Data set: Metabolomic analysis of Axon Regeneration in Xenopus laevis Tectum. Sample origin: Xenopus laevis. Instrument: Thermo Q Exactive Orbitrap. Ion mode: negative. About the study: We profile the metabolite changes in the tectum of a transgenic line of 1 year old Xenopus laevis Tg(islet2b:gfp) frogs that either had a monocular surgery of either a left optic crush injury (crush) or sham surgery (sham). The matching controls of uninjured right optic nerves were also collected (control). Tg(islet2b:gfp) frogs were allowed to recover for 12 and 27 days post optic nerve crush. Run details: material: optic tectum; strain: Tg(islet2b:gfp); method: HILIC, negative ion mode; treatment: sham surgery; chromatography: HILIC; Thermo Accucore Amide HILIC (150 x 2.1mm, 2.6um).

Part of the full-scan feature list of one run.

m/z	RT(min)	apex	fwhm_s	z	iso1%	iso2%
102.9555	11.25	2.6e3	3	-	-	-
208.0643	11.27	1.6e4	4	-	-	-
180.9725	11.27	1.2e4	3	-	-	-
119.0339	11.27	1.1e4	4	-	-	-
134.8639	11.27	5.0e3	4	-	-	-
134.8651	11.27	3.4e3	6	-	-	-
87.7270	11.30	1.8e3	9	-	-	-
132.8669	11.34	2.9e4	4	-	-	-
127.0003	11.34	1.8e4	5	-	-	-
242.9436	11.34	1.7e4	5	-	-	-
210.0614	11.34	1.4e4	4	-	-	-
128.9585	11.34	1.3e4	6	-	-	-
256.9595	11.34	1.3e4	7	-	-	-
158.8457	11.34	1.2e4	6	-	-	-
421.2272	11.34	1.1e4	6	-	-	-
235.0836	11.34	1.1e4	6	-	-	-
194.9883	11.34	6.5e3	5	-	-	-
113.9879	11.34	3.2e3	12	-	-	-
244.9855	11.34	2.4e3	14	-	-	-
325.1848	11.34	2.1e3	8	-	-	-
330.9639	11.34	2.1e3	8	-	-	-
344.9795	11.34	1.7e3	7	-	-	-
87.7243	11.34	1.7e3	45	-	-	-
248.9606	11.37	9.4e3	6	-	-	-
82.9707	11.39	2.5e4	7	-	-	-
92.0058	11.39	2.3e4	9	-	-	-
119.0339	11.39	2.1e4	6	-	-	-
180.9725	11.39	2.0e4	7	-	-	-
134.8639	11.39	1.1e4	4	-	-	-
218.0933	11.39	6.6e3	13	-	-	-
105.9593	11.39	6.6e3	8	-	-	-
262.9764	11.39	3.1e3	10	-	-	-
87.7224	11.42	1.7e3	9	-	-	-
208.0644	11.51	3.4e4	5	-	-	-
80.9736	11.51	2.6e4	3	-	-	-
132.8668	11.51	2.4e4	5	-	-	-
188.9713	11.51	1.9e4	4	-	-	-
82.9529	11.51	1.6e4	3	-	-	-
127.0003	11.51	1.4e4	3	-	-	-
119.0339	11.51	1.2e4	5	-	-	-
210.0615	11.51	1.2e4	5	-	-	-
235.0836	11.51	1.1e4	5	-	-	-
248.9606	11.51	9.5e3	3	-	-	-
421.2272	11.51	6.6e3	7	-	-	-
194.9883	11.51	5.1e3	3	-	-	-
87.7261	11.51	2.1e3	10	-	-	-
180.9725	11.53	2.1e4	4	-	-	-
128.9586	11.53	9.9e3	3	-	-	-
158.8459	11.53	9.8e3	7	-	-	-
242.9436	11.53	8.3e3	5	-	-	-
218.0933	11.53	7.4e3	5	-	-	-
161.8416	11.53	6.5e3	4	-	-	-
170.9436	11.53	4.6e3	6	-	-	-
189.9311	11.53	4.5e3	17	-	-	-
105.9593	11.53	4.0e3	7	-	-	-
330.9640	11.53	2.9e3	5	-	-	-
82.9707	11.56	2.4e4	6	-	-	-
92.0058	11.56	1.7e4	5	-	-	-
94.9894	11.56	8.6e3	9	-	-	-
91.0014	11.56	5.8e3	8	-	-	-
87.7309	11.56	1.4e3	8	-	-	-
87.7300	11.56	1.3e3	8	-	-	-
132.8669	11.63	2.7e4	3	-	-	-
84.9500	11.63	2.5e4	3	-	-	-
208.9344	11.63	1.8e4	3	-	-	-
210.0615	11.63	1.8e4	3	-	-	-
134.8640	11.63	1.7e4	9	-	-	-
92.9268	11.63	1.3e4	6	-	-	-
119.0339	11.63	1.3e4	3	-	-	-
218.0933	11.63	1.1e4	4	-	-	-
242.9436	11.63	7.3e3	9	-	-	-
170.9436	11.63	7.1e3	3	-	-	-
107.9927	11.63	6.2e3	8	-	-	-
189.8575	11.63	5.2e3	5	-	-	-
258.0467	11.63	4.9e3	9	-	-	-
87.7261	11.63	1.4e3	18	-	-	-
174.9555	11.65	3.0e4	3	-	-	-
134.8639	11.65	1.7e4	4	-	-	-
127.0003	11.65	1.3e4	3	-	-	-
170.8702	11.65	1.1e4	3	-	-	-
248.9607	11.65	7.9e3	4	-	-	-
170.8326	11.65	7.1e3	7	-	-	-
194.9882	11.65	4.9e3	4	-	-	-
172.8296	11.65	3.9e3	9	-	-	-
258.9163	11.65	2.9e3	6	-	-	-
238.9317	11.65	2.5e3	18	-	-	-
316.9484	11.65	2.0e3	9	-	-	-
138.8593	11.65	1.6e3	8	-	-	-
422.2306	11.65	1.4e3	7	-	-	-
789.5220	11.67	2.2e3	25	-	-	-
136.8610	11.70	3.3e3	8	-	-	-
150.8858	11.70	1.3e3	6	-	-	-
84.9500	11.72	3.3e4	3	-	-	-
158.8460	11.72	3.0e4	6	-	-	-
174.9555	11.72	2.5e4	4	-	-	-
256.0497	11.72	2.5e4	4	-	-	-
235.0837	11.72	1.9e4	4	1	15	-
210.0615	11.72	1.8e4	4	-	-	-
199.8046	11.72	1.7e4	4	-	-	-
180.9725	11.72	1.6e4	4	-	-	-
161.8416	11.72	1.5e4	5	-	-	-
188.9713	11.72	1.4e4	4	-	-	-
163.8388	11.72	1.4e4	8	-	-	-
218.0933	11.72	1.3e4	6	-	-	-
119.0339	11.72	1.2e4	3	-	-	-
190.9280	11.72	1.1e4	6	-	-	-
189.8576	11.72	9.9e3	5	-	-	-
136.8622	11.72	9.6e3	4	-	-	-
127.0003	11.72	8.6e3	4	-	-	-
107.9927	11.72	8.0e3	3	-	-	-
159.8444	11.72	7.6e3	9	-	-	-
104.9528	11.72	7.5e3	5	-	-	-
255.8223	11.72	7.1e3	4	-	-	-
257.8194	11.72	6.9e3	5	-	-	-
172.8673	11.72	6.0e3	4	-	-	-
248.9607	11.72	5.8e3	4	-	-	-
113.9879	11.72	3.8e3	7	-	-	-
178.9424	11.72	3.7e3	6	-	-	-
135.9701	11.72	3.4e3	13	-	-	-
129.9748	11.72	3.0e3	9	-	-	-
179.9021	11.72	2.9e3	4	-	-	-
140.9119	11.72	2.9e3	8	-	-	-
169.8733	11.72	2.7e3	6	-	-	-
118.9297	11.72	2.5e3	10	-	-	-
200.1190	11.72	2.3e3	8	-	-	-
228.9028	11.72	2.1e3	8	-	-	-
188.8970	11.72	1.8e3	5	-	-	-
182.0220	11.72	1.6e3	7	-	-	-
152.8829	11.72	1.6e3	6	-	-	-
191.8546	11.72	1.6e3	6	-	-	-
384.9358	11.72	1.5e3	6	-	-	-
92.0058	11.74	2.3e4	4	-	-	-
92.9268	11.74	1.1e4	6	-	-	-
94.9894	11.74	8.6e3	4	-	-	-
264.9348	11.74	1.9e3	6	-	-	-
87.7268	11.74	1.4e3	13	-	-	-
789.5452	11.82	1.5e3	8	-	-	-
789.5651	11.86	1.5e3	7	-	-	-
174.9555	11.91	3.3e4	4	-	-	-
189.8576	11.91	2.9e4	4	-	-	-
166.8325	11.91	2.8e4	4	-	-	-
257.8194	11.91	2.8e4	4	-	-	-
134.8649	11.91	2.5e4	3	-	-	-
258.0468	11.91	2.5e4	4	-	-	-
255.8223	11.91	2.5e4	4	-	-	-
201.8017	11.91	2.0e4	4	-	-	-
170.8702	11.91	1.7e4	4	-	-	-
136.8622	11.91	1.6e4	4	-	-	-
188.9713	11.91	1.5e4	4	-	-	-
190.9280	11.91	1.4e4	4	-	-	-
172.8673	11.91	1.3e4	4	-	-	-
193.8152	11.91	1.0e4	4	-	-	-
208.9344	11.91	9.1e3	5	-	-	-
180.8991	11.91	9.0e3	4	-	-	-
204.9438	11.91	8.3e3	6	-	-	-
159.8444	11.91	7.7e3	6	-	-	-
259.8166	11.91	7.5e3	5	-	-	-
221.8523	11.91	7.2e3	4	-	-	-
136.8610	11.91	7.0e3	4	-	-	-
170.9436	11.91	6.9e3	6	-	-	-
135.9701	11.91	6.6e3	4	-	-	-
191.8547	11.91	6.3e3	8	-	-	-
200.1190	11.91	5.9e3	4	-	-	-
167.9311	11.91	5.6e3	4	-	-	-
105.9593	11.91	5.4e3	4	-	-	-
148.0066	11.91	5.2e3	5	-	-	-
381.1605	11.91	5.2e3	5	-	-	-
170.8326	11.91	4.9e3	7	-	-	-
119.9460	11.91	4.8e3	5	-	-	-
155.8734	11.91	4.6e3	4	-	-	-
188.8970	11.91	4.6e3	5	-	-	-
344.9795	11.91	4.4e3	17	-	-	-
211.0648	11.91	3.7e3	7	-	-	-
219.0968	11.91	3.4e3	4	-	-	-
146.9651	11.91	2.9e3	12	-	-	-
256.9196	11.91	2.6e3	4	-	-	-
157.8715	11.91	2.1e3	7	-	-	-
128.9320	11.91	2.0e3	8	-	-	-
80.9736	11.96	3.4e4	7	-	-	-
87.7248	11.96	1.7e3	18	-	-	-
82.9707	12.00	2.9e4	4	-	-	-
102.9557	12.00	2.0e4	4	-	-	-
189.8576	12.00	1.8e4	4	-	-	-
94.9894	12.00	1.3e4	4	-	-	-
107.9928	12.00	1.1e4	4	-	-	-
92.9268	12.00	1.1e4	4	-	-	-
94.9239	12.00	5.6e3	5	-	-	-
89.0232	12.00	2.7e3	7	-	-	-
137.0083	12.00	2.7e3	7	-	-	-
126.9349	12.00	2.4e3	21	-	-	-
75.0075	12.00	1.7e3	7	-	-	-
244.9855	12.02	4.5e3	35	-	-	-
212.9789	12.02	4.0e3	26	-	-	-
193.8151	12.03	1.3e4	5	-	-	-
200.1190	12.03	6.3e3	12	-	-	-
167.9311	12.03	4.6e3	13	-	-	-
190.8941	12.03	4.4e3	14	-	-	-
150.8859	12.03	2.1e3	8	-	-	-
294.9825	12.03	2.0e3	8	-	-	-
201.8017	12.05	2.6e4	5	-	-	-
